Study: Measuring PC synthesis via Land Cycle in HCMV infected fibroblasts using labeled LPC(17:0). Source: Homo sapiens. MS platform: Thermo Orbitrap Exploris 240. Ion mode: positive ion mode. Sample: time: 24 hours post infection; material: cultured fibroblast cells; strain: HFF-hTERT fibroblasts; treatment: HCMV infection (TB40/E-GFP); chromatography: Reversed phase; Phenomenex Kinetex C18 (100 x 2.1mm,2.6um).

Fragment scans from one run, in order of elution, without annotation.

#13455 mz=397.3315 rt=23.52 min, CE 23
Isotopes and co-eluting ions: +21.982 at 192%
[120.8348, 20]|[202.0655, 42]|[202.0889, 41]|[207.2317, 25]|[246.1920, 19]|[268.8189, 20]|[300.3728, 20]|[397.3322, 100]

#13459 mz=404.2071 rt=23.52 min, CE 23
[64.2444, 94]|[73.5428, 84]|[87.4851, 83]|[90.5811, 84]|[113.6185, 83]|[116.0452, 81]|[150.7721, 86]|[163.9508, 100]|[200.2187, 83]|[205.5799, 86]

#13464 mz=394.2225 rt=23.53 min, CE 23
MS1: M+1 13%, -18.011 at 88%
[88.1143, 88]|[95.9745, 91]|[154.9853, 96]|[320.9810, 100]

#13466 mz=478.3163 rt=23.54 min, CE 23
[59.9113, 100]|[76.0946, 94]|[155.8777, 88]|[327.1222, 90]|[330.1454, 96]

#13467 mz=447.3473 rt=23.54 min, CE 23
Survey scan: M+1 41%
[78.8915, 88]|[83.9245, 86]|[94.0985, 98]|[124.1219, 95]|[128.0371, 76]|[138.0994, 90]|[233.9220, 89]|[403.4909, 100]

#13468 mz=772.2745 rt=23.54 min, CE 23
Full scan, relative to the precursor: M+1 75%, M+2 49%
[221.0842, 88]|[221.8976, 98]|[253.2910, 100]|[360.8697, 100]|[639.7147, 96]|[735.5289, 97]

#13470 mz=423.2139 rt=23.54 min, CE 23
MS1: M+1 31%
[55.4223, 9]|[90.6903, 11]|[123.2633, 9]|[129.5487, 9]|[162.1496, 10]|[175.9712, 10]|[423.2140, 100]

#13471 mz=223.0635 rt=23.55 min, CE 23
[62.9518, 23]|[67.9424, 19]|[115.1221, 20]|[213.2170, 19]|[223.0635, 100]

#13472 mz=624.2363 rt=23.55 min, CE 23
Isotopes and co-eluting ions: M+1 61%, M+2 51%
[110.8616, 86]|[207.0867, 80]|[221.9965, 78]|[224.8691, 93]|[259.7575, 100]

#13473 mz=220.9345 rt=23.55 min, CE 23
[90.9766, 100]|[96.1011, 17]|[142.1073, 19]

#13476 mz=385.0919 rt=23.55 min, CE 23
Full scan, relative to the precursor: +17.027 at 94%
[136.8297, 7]|[244.9851, 7]|[255.0067, 7]|[321.2738, 6]|[385.0919, 100]

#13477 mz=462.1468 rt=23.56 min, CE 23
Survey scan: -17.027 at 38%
[52.0823, 85]|[103.0101, 83]|[103.8962, 84]|[124.0858, 88]|[138.8155, 78]|[174.1085, 82]|[184.8332, 88]|[245.1603, 83]|[339.8185, 100]

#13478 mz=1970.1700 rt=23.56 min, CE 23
[152.9324, 93]|[162.3450, 90]|[193.5653, 90]|[227.6281, 100]|[821.9186, 89]

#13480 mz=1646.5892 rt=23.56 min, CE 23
[187.3216, 77]|[231.1623, 98]|[231.8361, 94]|[1320.7662, 100]

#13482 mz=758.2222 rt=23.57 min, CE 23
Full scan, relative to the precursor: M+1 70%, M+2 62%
[88.9780, 6]|[118.9947, 4]|[149.0446, 10]|[167.0557, 9]|[169.8559, 4]|[173.9845, 4]|[202.8692, 4]|[221.0851, 14]|[225.0435, 12]|[239.0950, 27]|[281.0511, 29]|[295.1035, 13]|[299.0618, 100]|[341.0169, 5]|[355.0695, 36]|[359.0285, 32]|[415.0363, 33]|[429.0884, 54]|[503.1071, 54]|[575.3580, 5]|[717.4385, 5]|[758.2203, 6]

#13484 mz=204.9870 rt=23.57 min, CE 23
[53.0459, 11]|[127.9206, 12]|[161.2076, 15]|[180.0129, 11]|[181.1171, 11]|[191.1614, 12]|[195.9986, 12]|[202.0654, 19]|[204.9869, 100]

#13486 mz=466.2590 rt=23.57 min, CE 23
[87.8750, 96]|[156.1420, 70]|[225.1513, 72]|[241.2635, 85]|[249.9721, 100]|[252.0737, 80]

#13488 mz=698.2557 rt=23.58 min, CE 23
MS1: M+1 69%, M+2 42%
[88.9177, 43]|[203.0708, 42]|[239.0950, 100]|[295.1021, 43]|[296.7332, 36]|[299.0602, 46]|[325.3445, 43]|[369.1225, 45]|[502.8436, 44]|[548.6664, 44]|[635.8948, 40]|[691.7057, 37]

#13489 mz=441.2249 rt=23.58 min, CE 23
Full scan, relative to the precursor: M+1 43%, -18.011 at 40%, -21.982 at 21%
[52.9841, 5]|[55.9545, 5]|[85.8786, 5]|[97.9809, 5]|[118.1145, 5]|[271.8488, 5]|[304.0241, 4]|[323.8687, 4]|[441.2241, 100]

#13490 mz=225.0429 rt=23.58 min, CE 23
[65.9214, 39]|[97.9256, 38]|[108.0656, 46]|[225.0429, 100]

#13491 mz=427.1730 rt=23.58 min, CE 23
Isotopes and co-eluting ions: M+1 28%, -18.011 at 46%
[124.1196, 14]|[153.1428, 15]|[153.8782, 15]|[229.1806, 16]|[262.7073, 14]|[287.6850, 16]|[304.9362, 15]|[427.1725, 100]

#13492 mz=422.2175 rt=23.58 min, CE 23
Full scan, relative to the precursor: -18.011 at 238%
[77.9820, 95]|[83.0981, 95]|[302.3719, 97]|[412.1312, 100]

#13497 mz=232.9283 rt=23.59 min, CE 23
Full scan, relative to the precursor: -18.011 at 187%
[60.9931, 100]

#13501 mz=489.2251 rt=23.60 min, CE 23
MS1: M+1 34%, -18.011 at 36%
[134.9095, 6]|[160.8394, 6]|[270.0790, 6]|[311.3751, 8]|[489.2252, 100]

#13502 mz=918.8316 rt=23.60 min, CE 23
[173.0244, 100]|[232.5261, 81]|[411.2634, 89]|[673.7086, 94]

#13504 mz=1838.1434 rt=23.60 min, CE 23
[157.7213, 81]|[167.1561, 78]|[243.1743, 92]|[297.6287, 91]|[337.6929, 95]|[343.3535, 89]|[365.5453, 81]|[927.8755, 100]

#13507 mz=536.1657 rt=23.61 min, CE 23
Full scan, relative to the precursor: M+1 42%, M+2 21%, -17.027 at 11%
[80.9569, 18]|[112.1533, 17]|[120.0287, 16]|[148.0311, 22]|[181.1043, 18]|[240.2819, 20]|[281.0510, 39]|[299.0628, 100]|[299.0808, 25]|[345.9516, 21]|[415.0368, 47]|[486.8929, 20]

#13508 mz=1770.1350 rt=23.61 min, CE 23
[202.0888, 100]|[202.8069, 59]|[246.2592, 55]|[268.9591, 56]|[283.9882, 56]|[847.5726, 57]|[1015.6064, 62]

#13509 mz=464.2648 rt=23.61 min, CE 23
[51.0513, 85]|[67.9261, 84]|[133.9654, 80]|[137.0024, 85]|[166.8380, 100]

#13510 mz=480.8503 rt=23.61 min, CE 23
[60.0504, 72]|[78.0627, 77]|[88.9001, 70]|[121.9936, 81]|[124.9058, 100]|[265.2516, 75]|[278.1669, 76]|[324.7907, 73]|[350.8903, 94]|[361.8559, 73]|[452.9655, 75]

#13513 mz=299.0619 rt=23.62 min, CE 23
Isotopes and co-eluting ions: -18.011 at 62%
[51.9250, 93]|[109.9644, 80]|[169.0484, 100]

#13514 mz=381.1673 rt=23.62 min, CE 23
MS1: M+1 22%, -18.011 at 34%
[129.0957, 7]|[212.9226, 8]|[290.6831, 7]|[381.1672, 100]

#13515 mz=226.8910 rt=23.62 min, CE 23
[81.4921, 97]|[100.5481, 94]|[111.1890, 80]|[147.9704, 100]|[183.5730, 87]|[192.1704, 94]|[214.5688, 84]|[226.8912, 88]

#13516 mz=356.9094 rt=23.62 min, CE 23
[73.0467, 17]|[81.0864, 16]|[86.8620, 17]|[176.0531, 16]|[203.0851, 100]|[266.3019, 16]

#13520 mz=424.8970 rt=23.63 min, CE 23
[52.0719, 53]|[84.9398, 53]|[150.8934, 48]|[198.0642, 53]|[202.0656, 100]|[313.1187, 53]|[389.1820, 53]|[423.0702, 64]

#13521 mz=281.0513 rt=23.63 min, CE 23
[91.9629, 52]|[116.8520, 54]|[125.8986, 45]|[220.1181, 47]|[248.0288, 76]|[281.0509, 100]

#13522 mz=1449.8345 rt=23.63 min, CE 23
[360.9565, 97]|[441.7897, 100]|[539.9526, 93]|[778.1049, 97]

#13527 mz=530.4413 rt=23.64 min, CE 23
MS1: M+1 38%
[59.7181, 86]|[66.1912, 88]|[67.2439, 83]|[69.9016, 80]|[72.8193, 71]|[84.3523, 96]|[89.4371, 85]|[91.6115, 88]|[97.5844, 89]|[104.8785, 87]|[132.7056, 100]|[189.6083, 88]|[317.5819, 87]|[462.9127, 81]

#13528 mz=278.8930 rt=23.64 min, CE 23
[80.0377, 100]|[163.8863, 96]|[182.8559, 98]|[257.2047, 93]

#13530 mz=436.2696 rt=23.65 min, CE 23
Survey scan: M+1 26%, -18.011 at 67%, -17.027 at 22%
[51.4797, 85]|[53.8855, 92]|[54.6748, 86]|[55.2499, 79]|[61.8791, 87]|[65.9728, 86]|[88.4535, 92]|[91.6096, 96]|[100.1692, 89]|[121.9154, 100]|[124.0521, 95]|[159.2567, 94]|[172.3361, 89]|[181.2535, 94]

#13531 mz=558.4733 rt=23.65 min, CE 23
[75.7424, 75]|[98.4791, 72]|[101.1433, 79]|[103.8422, 74]|[133.8011, 76]|[139.0980, 72]|[149.7661, 100]|[236.3002, 83]|[303.6331, 87]|[532.5748, 84]

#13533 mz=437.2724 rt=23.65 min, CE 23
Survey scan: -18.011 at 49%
[202.0889, 100]|[232.7623, 57]|[260.0762, 50]|[296.1350, 49]|[309.1157, 53]|[341.7780, 54]

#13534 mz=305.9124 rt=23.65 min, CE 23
[55.2199, 80]|[64.2843, 93]|[68.2359, 87]|[69.9491, 76]|[76.4513, 78]|[81.4993, 90]|[87.1398, 78]|[92.8044, 78]|[103.2491, 93]|[103.4482, 83]|[108.8318, 77]|[108.8575, 99]|[110.3933, 94]|[111.2432, 100]|[120.5785, 80]|[149.3333, 79]|[192.6922, 81]|[219.8970, 96]

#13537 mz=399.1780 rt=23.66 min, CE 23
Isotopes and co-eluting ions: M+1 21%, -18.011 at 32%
[60.9933, 2]|[73.9646, 2]|[105.9897, 2]|[239.9521, 3]|[260.0309, 2]|[276.1115, 2]|[293.6841, 2]|[337.0894, 3]|[347.6573, 2]|[399.1775, 100]

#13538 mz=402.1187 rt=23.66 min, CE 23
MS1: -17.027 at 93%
[63.7376, 74]|[77.3906, 80]|[86.5129, 100]|[96.5773, 76]|[151.9633, 84]|[171.1095, 78]

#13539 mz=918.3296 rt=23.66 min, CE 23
[99.1319, 89]|[132.8517, 83]|[240.0455, 85]|[278.0996, 95]|[529.4891, 95]|[659.1542, 100]

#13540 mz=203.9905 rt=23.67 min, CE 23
[53.0235, 19]|[88.9781, 22]|[122.8361, 22]|[203.9905, 100]

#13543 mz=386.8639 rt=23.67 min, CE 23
[54.5186, 87]|[55.8411, 81]|[57.2140, 87]|[57.4323, 76]|[61.6747, 79]|[69.4123, 84]|[77.6123, 81]|[81.2005, 83]|[83.3302, 94]|[94.5803, 68]|[100.9128, 87]|[121.6971, 88]|[143.5117, 85]|[146.5273, 74]|[179.3662, 88]|[198.6512, 73]|[202.6785, 76]|[293.2076, 90]|[318.8756, 100]

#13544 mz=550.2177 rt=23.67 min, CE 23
[62.9268, 100]|[69.0619, 98]|[108.0307, 77]|[115.0936, 83]|[149.8631, 85]|[172.1263, 74]|[204.2533, 85]|[269.8748, 85]|[323.8939, 89]|[395.0092, 79]|[502.1731, 94]

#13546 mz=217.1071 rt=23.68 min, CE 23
[106.1307, 25]|[135.9107, 23]|[155.0700, 55]|[168.0469, 23]|[186.1813, 24]|[202.0890, 43]|[217.1069, 100]

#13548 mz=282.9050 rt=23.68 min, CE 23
[58.0459, 20]|[66.9387, 18]|[113.0638, 19]|[126.0045, 22]|[203.0850, 100]|[214.9184, 21]|[215.0414, 17]

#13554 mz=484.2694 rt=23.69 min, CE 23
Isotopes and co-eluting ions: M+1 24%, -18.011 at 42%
[63.5022, 45]|[70.6778, 47]|[114.5527, 46]|[123.4054, 48]|[134.0275, 45]|[174.6210, 47]|[220.5694, 53]|[240.9003, 53]|[484.2756, 100]

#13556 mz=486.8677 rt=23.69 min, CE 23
[54.0692, 79]|[73.8947, 73]|[187.0250, 73]|[195.1749, 80]|[232.1959, 81]|[303.1692, 71]|[388.7176, 72]|[388.7481, 100]

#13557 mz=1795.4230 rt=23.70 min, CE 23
[186.7595, 90]|[207.8748, 90]|[219.1859, 80]|[256.2995, 96]|[263.6554, 81]|[377.4857, 93]|[714.7567, 92]|[961.1650, 100]|[1366.9771, 99]

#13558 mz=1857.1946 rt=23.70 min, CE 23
[187.8660, 65]|[202.0888, 100]|[218.5228, 67]|[222.5738, 66]|[236.1257, 72]|[245.0276, 61]|[245.0546, 60]|[388.6904, 58]|[1309.3710, 63]|[1656.3922, 64]

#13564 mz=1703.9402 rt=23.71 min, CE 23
[164.7181, 77]|[184.3512, 79]|[185.0522, 70]|[209.6851, 95]|[231.5861, 69]|[308.7857, 71]|[338.2060, 78]|[470.6924, 75]|[797.8737, 75]|[871.9060, 75]|[948.0665, 89]|[1203.0239, 73]|[1685.0643, 100]

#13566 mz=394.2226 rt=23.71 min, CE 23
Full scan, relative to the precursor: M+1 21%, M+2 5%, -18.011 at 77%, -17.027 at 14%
[77.9315, 100]|[233.1359, 99]|[354.0345, 99]

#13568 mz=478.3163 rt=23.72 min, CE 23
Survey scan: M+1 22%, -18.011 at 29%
[69.7262, 80]|[70.7413, 78]|[94.2619, 79]|[131.0975, 82]|[189.5515, 76]|[198.4303, 85]|[213.8946, 100]|[274.5862, 77]|[288.5795, 75]|[293.9413, 90]

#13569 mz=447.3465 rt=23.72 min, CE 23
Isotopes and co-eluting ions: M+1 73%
[57.9556, 100]|[106.8891, 89]|[117.8605, 96]|[175.9762, 91]|[367.0147, 97]

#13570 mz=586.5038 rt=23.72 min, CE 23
[345.1173, 84]|[348.1971, 78]|[378.0756, 96]|[411.1674, 100]|[431.8710, 93]

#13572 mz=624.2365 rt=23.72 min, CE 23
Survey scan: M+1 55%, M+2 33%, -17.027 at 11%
[134.1150, 80]|[203.0708, 73]|[218.7966, 64]|[237.0985, 84]|[295.1039, 71]|[458.0469, 100]|[551.9856, 83]

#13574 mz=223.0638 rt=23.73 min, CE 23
[75.0914, 19]|[93.8704, 18]|[200.1063, 17]|[223.0635, 100]

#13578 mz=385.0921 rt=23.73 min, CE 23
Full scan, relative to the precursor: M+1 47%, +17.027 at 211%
[58.6708, 10]|[65.5385, 9]|[69.3221, 10]|[79.5798, 11]|[88.7063, 10]|[106.9388, 9]|[116.7479, 9]|[149.6987, 10]|[243.8795, 10]|[247.3969, 10]|[385.0917, 100]
